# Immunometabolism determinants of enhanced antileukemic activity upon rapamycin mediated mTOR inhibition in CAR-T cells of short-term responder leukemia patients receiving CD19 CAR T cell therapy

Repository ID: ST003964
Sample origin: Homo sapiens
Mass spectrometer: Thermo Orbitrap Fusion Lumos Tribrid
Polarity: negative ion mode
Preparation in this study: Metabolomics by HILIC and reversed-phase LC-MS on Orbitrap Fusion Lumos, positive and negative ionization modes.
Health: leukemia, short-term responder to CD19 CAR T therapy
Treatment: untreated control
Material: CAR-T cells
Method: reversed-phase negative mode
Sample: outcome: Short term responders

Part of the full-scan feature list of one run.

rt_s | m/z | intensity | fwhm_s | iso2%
991 | 665.041 | 2.5e5 | 7 | -
991 | 548.999 | 4.6e5 | 34 | -
991 | 465.055 | 2.4e5 | 25 | -
991 | 575.035 | 2.2e5 | 19 | -
992 | 331.001 | 7.1e5 | 92 | -
992 | 450.984 | 2.9e5 | 27 | -
992 | 325.010 | 5.7e5 | 99 | -
992 | 326.188 | 4.9e5 | 28 | -
992 | 550.996 | 3.9e5 | 77 | -
992 | 320.980 | 2.8e5 | 47 | -
992 | 224.997 | 2.4e5 | 9 | -
993 | 679.020 | 3.2e5 | 32 | -
993 | 593.005 | 2.6e5 | 10 | -
994 | 286.976 | 6.6e5 | 12 | -
994 | 551.015 | 3.5e5 | 70 | -
994 | 426.984 | 3.3e5 | 67 | -
994 | 595.002 | 2.5e5 | 26 | -
994 | 343.000 | 7.3e5 | 88 | -
994 | 302.988 | 6.9e5 | 92 | -
994 | 420.993 | 6.5e5 | 37 | -
994 | 541.013 | 4.7e5 | 96 | -
994 | 146.987 | 4.7e5 | 102 | -
994 | 414.984 | 4.0e5 | 77 | -
994 | 506.990 | 3.9e5 | 75 | -
994 | 244.985 | 3.9e5 | 100 | -
994 | 573.019 | 3.7e5 | 93 | -
994 | 460.987 | 3.0e5 | 55 | -
994 | 246.982 | 2.1e5 | 4 | -
995 | 477.018 | 6.9e5 | 105 | -
995 | 521.006 | 6.2e5 | 91 | -
995 | 444.994 | 4.6e5 | 76 | -
995 | 526.996 | 3.7e5 | 82 | -
995 | 557.006 | 3.6e5 | 102 | -
995 | 467.410 | 3.0e5 | 5 | -
995 | 340.203 | 2.9e5 | 23 | -
995 | 350.989 | 7.3e5 | 71 | -
995 | 352.987 | 6.4e5 | 57 | -
995 | 278.987 | 4.9e5 | 81 | -
995 | 356.979 | 3.4e5 | 23 | -
995 | 486.983 | 3.0e5 | 22 | -
995 | 687.007 | 2.2e5 | 3 | -
996 | 374.989 | 7.4e5 | 100 | -
996 | 377.004 | 7.0e5 | 94 | -
996 | 535.021 | 6.6e5 | 83 | -
996 | 495.028 | 6.6e5 | 116 | -
996 | 563.015 | 6.1e5 | 75 | -
996 | 553.012 | 5.4e5 | 88 | -
996 | 446.990 | 5.2e5 | 61 | -
996 | 458.990 | 4.8e5 | 60 | -
996 | 362.989 | 4.6e5 | 89 | -
996 | 595.022 | 4.6e5 | 61 | -
996 | 547.002 | 4.3e5 | 75 | -
996 | 540.993 | 3.7e5 | 65 | -
996 | 555.029 | 3.7e5 | 82 | -
996 | 412.987 | 3.6e5 | 94 | -
996 | 605.005 | 3.5e5 | 84 | -
996 | 599.015 | 3.5e5 | 22 | -
996 | 683.032 | 3.4e5 | 19 | -
996 | 560.999 | 3.3e5 | 70 | -
996 | 389.023 | 3.2e5 | 103 | -
996 | 665.005 | 3.2e5 | 6 | -
996 | 593.025 | 3.1e5 | 23 | -
996 | 162.982 | 3.0e5 | 43 | -
996 | 495.008 | 7.5e5 | 96 | -
996 | 348.992 | 6.0e5 | 102 | -
996 | 400.987 | 4.4e5 | 84 | -
996 | 316.986 | 4.2e5 | 93 | -
996 | 205.009 | 4.0e5 | 119 | -
996 | 482.990 | 3.9e5 | 56 | -
996 | 256.985 | 3.8e5 | 111 | -
996 | 206.988 | 3.8e5 | 115 | -
996 | 364.986 | 3.7e5 | 88 | -
996 | 571.002 | 3.4e5 | 86 | -
996 | 645.019 | 3.4e5 | 14 | -
996 | 591.028 | 3.0e5 | 20 | -
996 | 697.011 | 3.0e5 | 15 | -
996 | 494.990 | 2.9e5 | 58 | -
996 | 496.987 | 2.8e5 | 39 | -
996 | 392.004 | 2.6e5 | 29 | -
996 | 166.993 | 2.1e5 | 4 | -
997 | 479.034 | 7.4e5 | 103 | -
997 | 545.025 | 7.1e5 | 92 | -
997 | 318.982 | 6.2e5 | 68 | -
997 | 456.993 | 5.7e5 | 56 | -
997 | 322.977 | 5.7e5 | 25 | -
997 | 360.992 | 4.9e5 | 85 | -
997 | 402.984 | 4.1e5 | 55 | -
997 | 328.986 | 3.6e5 | 91 | -
997 | 424.011 | 3.2e5 | 41 | -
997 | 733.028 | 3.2e5 | 7 | -
997 | 330.982 | 3.1e5 | 58 | -
997 | 443.033 | 2.9e5 | 81 | -
997 | 180.989 | 2.9e5 | 37 | -
997 | 391.020 | 2.9e5 | 118 | -
997 | 488.024 | 2.1e5 | 5 | -
998 | 428.999 | 7.5e5 | 91 | -
998 | 466.996 | 7.1e5 | 74 | -
998 | 144.992 | 7.1e5 | 94 | -
998 | 597.018 | 6.0e5 | 35 | -
998 | 345.016 | 5.9e5 | 93 | -
998 | 575.015 | 5.2e5 | 32 | -
998 | 487.002 | 4.9e5 | 81 | -
998 | 581.006 | 4.3e5 | 78 | -
998 | 294.183 | 4.2e5 | 26 | -
998 | 422.991 | 4.1e5 | 87 | -
998 | 669.017 | 3.9e5 | 64 | -
998 | 524.999 | 3.7e5 | 86 | -
998 | 518.989 | 3.7e5 | 58 | -
998 | 589.031 | 3.6e5 | 38 | -
998 | 603.009 | 3.5e5 | 37 | -
998 | 579.008 | 3.5e5 | 33 | -
998 | 571.041 | 2.7e5 | 7 | -
998 | 569.005 | 2.4e5 | 12 | -
998 | 659.035 | 2.4e5 | 6 | -
998 | 397.011 | 7.3e5 | 92 | -
998 | 292.985 | 6.0e5 | 70 | -
998 | 478.996 | 5.9e5 | 77 | -
998 | 538.996 | 4.5e5 | 35 | -
998 | 448.987 | 4.2e5 | 56 | -
998 | 378.983 | 3.7e5 | 45 | -
998 | 368.981 | 3.7e5 | 50 | -
998 | 562.995 | 3.1e5 | 40 | -
998 | 599.035 | 3.0e5 | 16 | -
999 | 410.990 | 4.1e5 | 82 | -
999 | 484.987 | 3.5e5 | 52 | -
999 | 577.032 | 5.0e5 | 98 | -
999 | 388.986 | 4.8e5 | 37 | -
999 | 340.985 | 4.6e5 | 84 | -
999 | 607.022 | 3.3e5 | 108 | -
999 | 456.017 | 2.5e5 | 20 | -
1000 | 344.997 | 7.6e5 | 36 | -
1000 | 531.009 | 7.3e5 | 64 | -
1000 | 280.984 | 7.3e5 | 28 | -
1000 | 488.999 | 6.8e5 | 62 | -
1000 | 569.024 | 6.7e5 | 127 | -
1000 | 565.011 | 6.4e5 | 98 | -
1000 | 523.002 | 6.2e5 | 98 | -
1000 | 467.034 | 5.8e5 | 91 | -
1000 | 372.992 | 5.1e5 | 82 | -
1000 | 613.012 | 4.8e5 | 20 | -
1000 | 516.993 | 4.4e5 | 57 | -
1000 | 297.153 | 4.1e5 | 26 | -
1000 | 559.002 | 3.6e5 | 80 | -
1000 | 421.029 | 3.2e5 | 38 | -
1000 | 245.003 | 2.9e5 | 17 | -
1000 | 743.032 | 2.8e5 | 25 | -
1000 | 416.981 | 2.8e5 | 27 | -
1000 | 438.984 | 2.5e5 | 12 | -
1000 | 530.989 | 2.5e5 | 25 | -
1000 | 375.026 | 2.3e5 | 12 | -
1000 | 493.012 | 7.2e5 | 100 | -
1000 | 398.990 | 6.7e5 | 74 | -
1000 | 432.993 | 6.3e5 | 86 | -
1000 | 434.990 | 5.9e5 | 64 | -
1000 | 404.981 | 5.0e5 | 33 | -
1000 | 480.993 | 4.9e5 | 74 | -
1000 | 304.985 | 4.4e5 | 101 | -
1000 | 342.983 | 4.1e5 | 96 | -
1000 | 563.034 | 3.5e5 | 22 | -
1000 | 379.156 | 3.4e5 | 19 | -
1000 | 617.025 | 3.3e5 | 41 | -
1000 | 372.974 | 3.1e5 | 12 | -
1000 | 392.981 | 3.0e5 | 35 | -
1000 | 715.037 | 2.9e5 | 10 | -
1000 | 761.023 | 2.8e5 | 19 | -
1000 | 609.038 | 2.8e5 | 19 | -
1000 | 609.018 | 2.7e5 | 16 | -
1000 | 531.046 | 2.6e5 | 17 | -
1000 | 508.986 | 2.6e5 | 26 | -
1001 | 551.033 | 6.8e5 | 200 | -
1001 | 396.993 | 6.2e5 | 83 | -
1001 | 543.009 | 5.4e5 | 78 | -
1001 | 442.996 | 4.8e5 | 81 | -
1001 | 585.019 | 4.4e5 | 93 | -
1001 | 661.030 | 4.3e5 | 29 | -
1001 | 266.151 | 4.2e5 | 50 | -
1001 | 492.993 | 3.8e5 | 85 | -
1001 | 470.989 | 3.7e5 | 89 | -
1001 | 572.998 | 3.7e5 | 83 | -
1001 | 571.022 | 3.5e5 | 51 | -
1001 | 441.036 | 3.2e5 | 18 | -
1001 | 611.014 | 3.1e5 | 9 | -
1001 | 520.910 | 2.9e5 | 4 | -
1001 | 423.026 | 2.7e5 | 27 | -
1001 | 625.012 | 2.7e5 | 11 | -
1001 | 775.037 | 2.7e5 | 9 | -
1001 | 521.043 | 2.6e5 | 8 | -
1001 | 435.027 | 7.7e5 | 82 | -
1001 | 380.998 | 7.6e5 | 109 | -
1001 | 461.006 | 7.5e5 | 89 | -
1001 | 579.027 | 6.9e5 | 106 | -
1001 | 436.987 | 6.9e5 | 34 | -
1001 | 511.002 | 6.3e5 | 76 | -
1001 | 314.988 | 6.2e5 | 95 | -
1001 | 561.037 | 6.1e5 | 102 | -
1001 | 392.999 | 6.1e5 | 77 | -
1001 | 555.008 | 5.9e5 | 99 | -
1001 | 490.996 | 5.6e5 | 66 | -
1001 | 477.000 | 5.1e5 | 88 | -
1001 | 512.999 | 5.0e5 | 92 | -
